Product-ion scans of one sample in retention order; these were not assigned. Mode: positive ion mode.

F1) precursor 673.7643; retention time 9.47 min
673.763	100%
671.082	4%
671.925	3%
672.166	2%
117.087	2%
446.284	2%
377.205	2%
652.418	2%
157.120	2%
625.065	2%
672.038	2%
463.277	2%
305.143	2%
461.267	2%

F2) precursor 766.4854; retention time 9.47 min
766.486	100%
99.077	5%
115.071	5%
117.087	5%
157.118	4%
233.170	3%
175.128	3%
108.081	2%
764.139	2%
87.043	2%
166.085	2%
144.073	2%
418.238	2%
695.436	2%

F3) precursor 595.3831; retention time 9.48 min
595.382	100%
447.287	6%
389.241	4%
417.241	4%
184.884	3%
505.322	3%
391.220	3%
463.278	3%
87.042	3%
563.365	2%
405.236	2%
402.240	2%
449.266	2%
380.238	2%

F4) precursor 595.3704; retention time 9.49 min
595.369	100%
389.232	7%
388.226	6%
447.275	4%
371.220	4%
405.224	3%
487.311	3%
115.070	2%
175.121	2%
409.251	2%
491.286	2%
108.080	2%
445.256	2%
87.041	2%

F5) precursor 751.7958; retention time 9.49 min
751.796	100%
133.080	3%
144.072	3%
157.113	3%
115.068	2%
177.104	2%
505.294	2%
692.435	2%
703.755	2%
748.778	2%
151.081	1%
363.184	1%
117.086	1%
739.446	1%

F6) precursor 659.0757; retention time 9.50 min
659.075	100%
175.125	4%
639.121	3%
656.056	3%
117.087	3%
144.070	3%
651.393	3%
447.268	3%
108.081	2%
402.240	2%
656.725	2%
439.247	2%
477.282	2%
87.041	2%

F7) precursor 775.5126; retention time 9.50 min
447.275	100%
621.390	89%
389.234	82%
563.351	80%
505.312	70%
175.126	63%
117.086	58%
679.431	49%
313.186	42%
737.471	42%
751.796	39%
115.070	35%
371.223	34%
331.196	34%

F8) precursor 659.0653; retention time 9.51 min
659.065	100%
447.266	3%
313.179	3%
446.262	2%
387.214	2%
541.314	2%
639.374	2%
477.278	2%
505.304	2%
489.279	2%
166.118	2%
396.214	2%
483.274	2%
255.141	2%

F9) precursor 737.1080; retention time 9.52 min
737.108	100%
461.267	3%
683.403	3%
417.242	2%
734.414	2%
144.069	2%
463.257	2%
89.052	2%
735.082	2%
419.240	2%
491.266	2%
688.739	2%
683.062	2%
439.246	1%

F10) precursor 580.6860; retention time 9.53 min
580.686	100%
447.259	5%
505.298	4%
108.080	3%
186.114	3%
563.351	3%
482.287	3%
289.146	3%
578.273	3%
389.224	3%
445.255	2%
133.073	2%
411.151	2%
477.277	2%

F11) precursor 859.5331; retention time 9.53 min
859.534	100%
117.083	3%
535.320	2%
175.122	2%
805.121	2%
815.483	2%
621.379	2%
651.389	2%
857.709	1%
814.807	1%
800.139	1%
815.857	1%
115.067	1%
856.017	1%

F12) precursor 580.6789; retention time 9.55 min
580.678	100%
157.095	4%
447.262	4%
115.070	4%
233.164	4%
395.122	3%
409.242	3%
117.080	3%
409.214	3%
395.220	3%
380.720	3%
453.267	3%
371.213	3%
361.199	3%

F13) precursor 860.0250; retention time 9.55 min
860.024	100%
815.141	6%
815.481	3%
858.521	3%
447.261	2%
737.451	2%
175.118	2%
115.070	2%
814.794	2%
99.071	2%
117.084	2%
505.294	2%
622.369	2%
815.821	1%

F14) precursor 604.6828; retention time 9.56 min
604.683	100%
99.071	8%
117.081	8%
375.167	7%
461.249	7%
447.260	7%
421.207	7%
580.675	6%
586.010	6%
581.356	6%
396.212	6%
103.030	6%
565.336	5%
373.692	5%

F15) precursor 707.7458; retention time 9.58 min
707.745	100%
117.081	2%
133.073	2%
653.371	2%
115.066	2%
659.383	2%
705.383	2%
667.377	2%
705.058	2%
417.233	2%
521.289	2%
704.724	2%
551.292	2%
449.237	2%

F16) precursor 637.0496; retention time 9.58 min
447.255	100%
117.082	71%
461.254	70%
634.022	61%
389.217	44%
505.293	44%
374.196	41%
186.109	40%
634.713	39%
563.328	37%
380.213	36%
461.757	35%
175.115	35%
151.074	34%

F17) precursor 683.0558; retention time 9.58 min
683.054	100%
659.378	13%
658.714	11%
117.081	8%
361.189	8%
663.387	7%
663.714	7%
475.266	7%
158.082	7%
629.707	7%
659.049	7%
563.329	6%
519.279	6%
374.694	6%

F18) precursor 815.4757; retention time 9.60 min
815.478	100%
563.324	3%
157.109	3%
447.251	2%
99.069	2%
389.212	2%
175.115	2%
117.078	2%
505.283	2%
770.778	2%
679.397	2%
737.427	2%
393.172	2%
233.154	2%

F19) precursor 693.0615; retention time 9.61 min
693.060	100%
117.080	3%
690.392	3%
433.233	2%
87.035	2%
644.358	2%
419.220	2%
99.070	2%
449.231	2%
493.251	2%
579.318	2%
690.037	2%
431.212	2%
690.709	2%

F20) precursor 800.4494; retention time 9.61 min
800.451	100%
447.244	7%
389.207	4%
144.066	4%
175.114	4%
331.182	3%
117.079	3%
498.255	3%
751.413	3%
746.079	3%
754.428	3%
785.786	3%
751.757	3%
166.073	3%

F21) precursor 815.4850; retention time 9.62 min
815.486	100%
389.216	3%
621.364	2%
117.081	2%
447.254	2%
737.442	2%
505.290	2%
738.448	2%
771.106	2%
175.117	1%
679.399	1%
771.430	1%
563.325	1%
186.106	1%

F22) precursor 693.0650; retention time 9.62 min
693.064	100%
690.373	2%
690.714	2%
461.251	2%
535.292	2%
117.081	2%
165.085	2%
673.379	2%
549.316	1%
551.284	1%
644.708	1%
432.233	1%
479.247	1%
108.075	1%

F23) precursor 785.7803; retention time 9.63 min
785.779	100%
144.064	3%
89.050	2%
440.728	2%
783.425	2%
739.403	2%
731.742	2%
197.095	2%
737.418	2%
497.776	2%
371.203	2%
407.191	2%
412.192	2%
497.278	2%

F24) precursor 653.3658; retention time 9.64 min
653.366	100%
629.358	11%
630.034	7%
629.692	7%
117.080	6%
621.364	5%
380.212	5%
347.174	4%
389.219	4%
99.070	4%
651.351	3%
599.834	3%
563.327	3%
634.034	3%

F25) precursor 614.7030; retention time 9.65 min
614.702	100%
505.296	4%
447.261	4%
389.228	3%
613.100	2%
405.222	2%
99.073	2%
117.082	2%
186.113	2%
108.078	2%
175.117	2%
388.711	2%
506.307	2%
387.212	2%

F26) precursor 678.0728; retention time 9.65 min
678.071	100%
675.888	6%
675.644	4%
675.388	3%
629.377	2%
108.078	2%
676.052	2%
676.390	2%
89.054	2%
563.337	2%
519.285	2%
475.272	2%
465.231	2%
537.285	2%

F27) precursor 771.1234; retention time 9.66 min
771.124	100%
717.079	3%
722.430	3%
173.087	3%
722.087	2%
446.248	2%
447.241	2%
371.215	2%
345.188	2%
89.053	2%
693.416	2%
637.373	2%
133.077	2%
697.398	1%

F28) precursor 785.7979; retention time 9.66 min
785.799	100%
732.105	7%
133.075	4%
741.436	3%
433.223	3%
115.068	3%
783.441	3%
731.422	3%
548.305	2%
147.093	2%
725.420	2%
737.086	2%
151.075	2%
191.113	2%

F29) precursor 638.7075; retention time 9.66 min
638.707	100%
117.083	8%
319.147	6%
389.220	6%
433.247	5%
447.266	5%
563.342	5%
614.706	4%
615.369	4%
615.034	4%
619.374	4%
496.297	4%
424.224	4%
445.255	4%

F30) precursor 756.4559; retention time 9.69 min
756.455	100%
708.091	4%
446.260	3%
425.235	2%
707.765	2%
465.241	2%
753.452	2%
493.267	2%
497.296	2%
477.268	2%
393.185	2%
117.084	2%
751.442	2%
410.227	2%

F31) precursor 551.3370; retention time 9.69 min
551.337	100%
505.304	16%
467.276	10%
447.260	9%
448.262	8%
253.868	7%
389.225	7%
532.164	6%
506.321	6%
524.314	6%
371.207	6%
155.061	6%
438.756	6%
249.268	5%

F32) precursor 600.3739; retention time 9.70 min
600.374	100%
563.351	3%
389.231	3%
477.287	3%
447.268	3%
505.309	3%
233.165	2%
424.258	2%
467.290	2%
175.124	2%
117.083	2%
419.233	2%
429.263	2%
255.143	2%

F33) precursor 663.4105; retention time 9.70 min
663.409	100%
432.251	2%
505.309	2%
117.086	2%
504.303	2%
133.081	2%
447.275	1%
419.233	1%
563.344	1%
661.403	1%
99.076	1%
446.272	1%
621.394	1%
377.196	1%

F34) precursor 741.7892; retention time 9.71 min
741.789	100%
693.095	4%
693.434	3%
177.102	2%
477.283	2%
389.219	2%
693.738	2%
497.301	2%
739.437	2%
505.281	2%
439.253	2%
688.090	2%
535.320	2%
693.775	2%

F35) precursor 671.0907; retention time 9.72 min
483.280	100%
454.260	99%
389.232	73%
363.182	69%
668.063	68%
305.141	66%
447.271	66%
396.222	62%
117.085	61%
331.195	58%
157.097	56%
505.311	56%
563.350	55%
367.204	54%

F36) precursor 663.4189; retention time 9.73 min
663.418	100%
447.277	2%
175.125	2%
563.359	2%
621.396	2%
117.086	2%
403.234	2%
505.312	2%
377.200	1%
389.239	1%
197.109	1%
537.309	1%
363.191	1%
108.080	1%

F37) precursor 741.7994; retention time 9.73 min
741.799	100%
693.092	2%
695.434	2%
475.279	2%
461.270	2%
382.223	2%
175.128	2%
177.103	1%
687.437	1%
739.444	1%
173.091	1%
468.276	1%
687.765	1%
621.381	1%

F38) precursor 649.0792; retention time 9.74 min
649.078	100%
389.235	4%
313.187	3%
447.269	3%
505.316	3%
175.126	3%
631.379	2%
453.281	2%
647.400	2%
157.115	2%
631.893	2%
463.262	2%
195.138	2%
609.366	2%

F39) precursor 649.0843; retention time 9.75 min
649.084	100%
447.282	2%
563.356	2%
505.316	2%
117.090	2%
621.407	2%
175.129	2%
493.285	2%
389.244	1%
99.077	1%
439.268	1%
446.272	1%
410.244	1%
463.274	1%

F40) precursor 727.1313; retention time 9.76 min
727.131	100%
117.087	2%
133.083	2%
388.236	2%
432.257	2%
461.273	1%
345.193	1%
431.254	1%
681.421	1%
678.436	1%
439.266	1%
454.772	1%
446.277	1%
173.093	1%

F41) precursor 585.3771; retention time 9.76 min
585.377	100%
373.233	5%
117.088	4%
545.349	3%
389.239	3%
433.264	3%
489.289	3%
563.365	2%
373.730	2%
447.285	2%
371.229	2%
448.276	2%
87.045	2%
517.187	2%

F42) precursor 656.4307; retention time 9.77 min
461.276	100%
432.256	96%
133.083	86%
117.089	79%
389.240	77%
447.281	73%
519.320	69%
377.206	65%
435.243	63%
403.238	56%
380.235	52%
654.400	50%
431.264	49%
409.259	49%

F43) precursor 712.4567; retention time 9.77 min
712.455	100%
663.751	4%
461.278	2%
709.444	2%
117.091	2%
419.252	2%
519.329	2%
623.384	2%
421.231	2%
663.421	2%
177.105	2%
363.185	2%
446.271	2%
551.327	2%

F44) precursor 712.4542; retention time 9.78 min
712.454	100%
117.086	3%
664.086	2%
475.294	2%
663.423	2%
663.759	2%
446.261	2%
709.779	1%
507.301	1%
449.250	1%
710.441	1%
490.306	1%
388.725	1%
391.217	1%

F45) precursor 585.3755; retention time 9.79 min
585.375	100%
447.281	7%
175.128	5%
371.225	4%
389.240	4%
583.867	3%
549.346	3%
380.239	3%
433.270	3%
133.079	3%
261.126	3%
505.320	2%
311.917	2%
430.273	2%

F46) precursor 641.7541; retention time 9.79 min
117.087	100%
447.278	74%
389.239	63%
410.245	62%
409.253	59%
380.234	46%
505.319	42%
526.327	41%
621.394	41%
638.390	40%
467.794	40%
468.288	39%
639.395	37%
497.303	37%

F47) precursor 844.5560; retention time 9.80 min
844.556	100%
790.494	6%
790.162	4%
621.402	3%
117.086	3%
790.833	2%
563.357	2%
447.278	2%
505.323	2%
175.127	2%
389.239	2%
186.118	2%
737.479	1%
795.515	1%

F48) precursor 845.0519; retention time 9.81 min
845.052	100%
843.534	5%
790.496	3%
505.312	3%
791.165	2%
790.155	2%
563.357	2%
790.840	2%
447.274	2%
621.397	2%
197.107	1%
117.087	1%
737.473	1%
819.854	1%

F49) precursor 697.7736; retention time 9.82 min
697.774	100%
117.086	2%
695.421	2%
649.078	2%
649.417	2%
424.754	1%
649.742	1%
447.277	1%
695.751	1%
648.742	1%
609.357	1%
424.238	1%
133.082	1%
359.206	1%

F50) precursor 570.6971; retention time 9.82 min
570.696	100%
563.358	5%
447.278	4%
331.195	4%
505.319	3%
389.236	3%
117.091	2%
328.216	2%
409.253	2%
197.107	2%
496.313	2%
390.242	2%
380.233	1%
409.761	1%

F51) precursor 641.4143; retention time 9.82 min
468.283	100%
447.273	92%
389.238	82%
439.257	81%
467.285	68%
624.413	66%
410.243	63%
639.388	63%
313.188	61%
117.085	59%
391.215	58%
380.235	52%
351.208	52%
526.319	48%

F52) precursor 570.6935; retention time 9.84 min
570.691	100%
447.268	4%
389.234	4%
313.185	3%
563.357	3%
505.315	3%
564.352	2%
438.266	2%
448.270	2%
380.228	2%
380.730	2%
139.069	2%
331.203	2%
525.324	2%

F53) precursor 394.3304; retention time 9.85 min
394.331	100%
134.091	27%
323.246	4%
135.095	3%
322.243	3%
106.062	2%
324.248	2%
178.042	1%
119.064	1%
347.135	1%
308.859	1%
164.149	1%
179.022	1%
324.923	1%

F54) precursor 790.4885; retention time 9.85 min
790.490	100%
741.798	4%
742.126	3%
468.281	3%
462.262	3%
736.125	2%
727.425	2%
736.441	2%
363.189	2%
411.241	2%
736.786	2%
233.164	2%
698.103	2%
447.769	2%

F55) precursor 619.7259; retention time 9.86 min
619.726	100%
539.984	4%
389.238	2%
505.316	2%
447.272	2%
99.078	2%
563.355	1%
419.247	1%
393.956	1%
337.201	1%
331.197	1%
475.972	1%
233.165	1%
395.232	1%

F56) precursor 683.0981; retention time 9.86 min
683.097	100%
117.086	2%
679.427	2%
389.231	2%
680.430	2%
115.070	2%
447.275	1%
634.722	1%
419.246	1%
461.269	1%
668.152	1%
668.405	1%
157.119	1%
577.857	1%

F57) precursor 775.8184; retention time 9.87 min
775.817	100%
726.787	3%
727.454	3%
166.082	2%
534.321	2%
549.333	2%
519.812	2%
490.289	2%
432.252	2%
479.270	2%
133.081	2%
721.770	2%
439.262	1%
177.106	1%

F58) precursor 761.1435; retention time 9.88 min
761.144	100%
712.447	3%
712.110	3%
712.776	3%
758.132	3%
417.253	2%
758.459	2%
707.437	2%
446.269	2%
713.451	2%
707.106	2%
177.103	2%
475.286	2%
593.357	2%

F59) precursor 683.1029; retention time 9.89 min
683.101	100%
679.429	2%
505.320	2%
175.124	1%
117.087	1%
432.255	1%
447.278	1%
389.237	1%
680.409	1%
563.358	1%
448.282	1%
461.275	1%
621.400	1%
403.232	1%

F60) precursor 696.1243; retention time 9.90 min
693.104	100%
692.433	85%
692.766	82%
389.238	47%
447.281	47%
117.087	36%
693.435	33%
679.430	32%
512.306	30%
563.358	30%
595.354	27%
421.227	27%
454.767	26%
693.767	25%

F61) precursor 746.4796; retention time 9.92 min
746.480	100%
698.117	2%
697.775	2%
157.119	2%
419.251	2%
698.454	2%
439.265	2%
697.448	2%
117.087	2%
698.792	1%
692.439	1%
374.214	1%
454.272	1%
388.230	1%

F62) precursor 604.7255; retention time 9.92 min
604.725	100%
505.318	3%
563.369	3%
375.230	2%
389.242	2%
491.305	2%
447.284	2%
313.198	2%
431.274	2%
331.199	2%
117.088	2%
549.353	2%
344.217	1%
175.129	1%

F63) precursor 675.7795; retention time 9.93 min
389.240	100%
461.278	83%
403.239	74%
313.190	62%
319.167	59%
432.263	58%
505.321	54%
548.337	50%
447.280	48%
374.719	45%
117.089	42%
519.319	41%
490.303	40%
439.263	39%

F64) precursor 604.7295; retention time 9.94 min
604.730	100%
447.286	4%
389.245	4%
433.271	3%
505.330	2%
115.073	2%
467.297	2%
117.086	2%
564.364	1%
492.320	1%
602.129	1%
402.250	1%
371.238	1%
331.206	1%

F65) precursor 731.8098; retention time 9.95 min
731.809	100%
683.110	3%
683.446	2%
682.781	2%
108.085	2%
391.226	2%
99.080	2%
482.296	2%
449.262	2%
172.104	2%
468.291	2%
677.440	2%
667.416	2%
117.089	2%

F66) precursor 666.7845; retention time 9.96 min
447.286	100%
663.426	68%
389.243	62%
410.249	59%
449.268	54%
371.232	52%
621.411	51%
526.333	49%
505.325	48%
117.088	46%
663.091	45%
563.364	44%
663.764	40%
313.194	38%

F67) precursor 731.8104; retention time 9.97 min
731.811	100%
463.282	2%
682.773	2%
108.084	2%
117.088	2%
511.316	1%
468.292	1%
175.131	1%
683.118	1%
521.317	1%
475.295	1%
99.078	1%
477.296	1%
683.443	1%

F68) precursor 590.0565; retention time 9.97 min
590.055	100%
389.246	4%
447.285	3%
505.328	2%
563.362	2%
115.072	2%
438.278	2%
467.803	2%
351.217	2%
409.759	2%
186.117	1%
545.363	1%
409.257	1%
574.376	1%

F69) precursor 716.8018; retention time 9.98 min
716.799	100%
668.103	4%
668.435	4%
668.773	3%
468.285	3%
669.430	3%
405.241	2%
117.088	2%
497.319	2%
352.212	2%
439.265	2%
714.453	2%
357.221	2%
446.773	2%

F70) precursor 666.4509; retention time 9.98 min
663.426	100%
663.094	88%
662.759	52%
663.760	46%
447.285	43%
505.325	43%
389.248	36%
526.330	35%
563.365	33%
621.410	29%
664.094	28%
497.307	28%
507.305	26%
438.282	26%

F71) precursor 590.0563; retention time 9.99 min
590.056	100%
447.286	4%
563.365	3%
389.246	2%
313.194	2%
467.300	2%
564.369	2%
505.329	2%
371.231	1%
438.279	1%
409.263	1%
448.291	1%
585.164	1%
390.247	1%

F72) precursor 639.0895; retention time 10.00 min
639.089	100%
389.245	3%
371.234	3%
447.286	3%
117.091	3%
424.261	3%
438.276	3%
563.372	2%
347.198	2%
505.326	2%
621.410	2%
477.297	2%
108.083	2%
87.044	2%

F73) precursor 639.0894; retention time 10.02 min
639.088	100%
447.289	3%
563.370	2%
389.246	2%
117.089	2%
505.327	2%
419.255	2%
621.408	2%
331.204	2%
175.130	2%
390.247	1%
477.298	1%
424.269	1%
424.769	1%

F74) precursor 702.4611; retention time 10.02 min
702.461	100%
654.097	2%
453.287	2%
410.255	2%
477.295	2%
653.765	2%
389.245	2%
417.261	2%
133.083	1%
186.124	1%
419.265	1%
654.431	1%
699.787	1%
637.400	1%

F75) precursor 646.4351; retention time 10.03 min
389.244	100%
447.290	83%
438.277	69%
359.220	68%
117.090	68%
405.241	67%
380.241	66%
395.243	66%
463.276	62%
313.191	61%
351.225	58%
590.061	56%
505.322	55%
409.253	52%

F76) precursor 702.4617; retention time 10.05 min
702.461	100%
461.277	2%
417.261	2%
468.294	1%
654.096	1%
389.243	1%
117.088	1%
377.211	1%
431.263	1%
593.380	1%
505.326	1%
699.779	1%
447.285	1%
419.252	1%

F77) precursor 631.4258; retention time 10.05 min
395.244	100%
453.283	83%
424.265	81%
361.213	77%
419.259	70%
447.287	70%
389.244	69%
373.230	58%
313.194	55%
424.768	55%
438.281	55%
380.238	54%
186.123	53%
371.234	50%

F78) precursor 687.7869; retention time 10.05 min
687.785	100%
639.086	5%
233.170	4%
117.088	4%
639.418	3%
639.756	3%
424.265	3%
453.290	3%
419.252	2%
640.094	2%
549.346	2%
108.083	2%
638.749	2%
685.103	2%

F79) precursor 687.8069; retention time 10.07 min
687.807	100%
108.089	3%
133.088	2%
175.134	2%
419.267	2%
447.299	2%
395.256	2%
117.091	2%
482.323	2%
493.308	2%
233.174	1%
639.434	1%
361.225	1%
563.382	1%

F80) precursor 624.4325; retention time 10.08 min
624.432	100%
622.037	21%
540.015	4%
447.301	3%
117.092	2%
505.342	2%
558.026	2%
622.433	2%
477.994	2%
402.267	2%
375.241	2%
389.257	2%
431.285	2%
491.321	1%

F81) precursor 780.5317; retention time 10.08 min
780.533	100%
731.503	5%
731.838	4%
732.161	3%
177.113	3%
716.814	3%
463.294	2%
375.239	2%
381.238	2%
702.482	2%
439.281	2%
419.269	2%
267.840	2%
453.303	2%

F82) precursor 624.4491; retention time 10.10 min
624.449	100%
622.055	17%
540.033	3%
447.314	3%
409.286	2%
117.096	2%
375.254	2%
431.292	2%
433.295	2%
607.430	2%
621.443	1%
371.256	1%
505.358	1%
389.268	1%

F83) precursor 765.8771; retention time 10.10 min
765.878	100%
717.511	3%
717.176	3%
716.839	2%
717.842	2%
395.266	1%
687.481	1%
373.256	1%
453.309	1%
521.346	1%
718.836	1%
477.324	1%
621.425	1%
739.518	1%

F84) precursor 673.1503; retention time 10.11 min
673.149	100%
671.463	3%
389.269	3%
115.079	3%
117.095	3%
563.400	2%
447.311	2%
475.321	2%
166.137	2%
438.308	2%
233.185	2%
453.310	2%
505.361	2%
405.264	1%

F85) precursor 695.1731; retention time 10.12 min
389.267	100%
490.333	84%
432.291	75%
115.081	73%
438.306	67%
672.811	61%
679.490	60%
461.309	59%
673.149	56%
447.310	56%
505.355	56%
403.269	51%
409.283	50%
380.261	49%

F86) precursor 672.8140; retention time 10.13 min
672.813	100%
389.267	2%
621.440	2%
447.309	2%
117.095	2%
391.253	2%
624.443	2%
175.139	1%
624.784	1%
405.260	1%
505.353	1%
388.256	1%
438.303	1%
475.319	1%

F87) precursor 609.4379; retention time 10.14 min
609.436	100%
447.311	3%
117.097	3%
313.212	3%
563.404	2%
505.356	2%
389.267	2%
467.326	2%
99.082	2%
331.222	2%
351.236	2%
400.272	2%
87.046	2%
525.370	2%

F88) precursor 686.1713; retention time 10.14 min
683.150	100%
391.246	85%
682.813	65%
682.477	63%
410.272	60%
679.486	59%
497.338	57%
438.311	57%
175.139	54%
505.354	54%
496.343	50%
621.444	50%
447.312	50%
467.327	48%

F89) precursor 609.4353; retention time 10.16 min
609.435	100%
447.312	2%
505.352	2%
438.302	2%
563.395	2%
389.264	1%
409.781	1%
371.255	1%
117.096	1%
496.350	1%
390.266	1%
467.323	1%
380.261	1%
115.080	1%

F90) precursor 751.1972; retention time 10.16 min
751.197	100%
702.167	2%
702.490	2%
447.296	2%
115.079	1%
678.477	1%
424.288	1%
453.810	1%
737.530	1%
703.151	1%
144.081	1%
425.279	1%
599.905	1%
454.309	1%

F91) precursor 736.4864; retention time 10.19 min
736.486	100%
687.784	2%
688.119	2%
687.453	2%
117.088	2%
447.288	1%
133.084	1%
468.290	1%
519.326	1%
511.328	1%
621.416	1%
505.326	1%
696.964	1%
361.214	1%

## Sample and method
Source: Mus musculus
Acquired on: maXis
Treatment: 2FL in drinking water
Treatment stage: Post-treatment
Time: day after treatment: d12
Material: feces
Method: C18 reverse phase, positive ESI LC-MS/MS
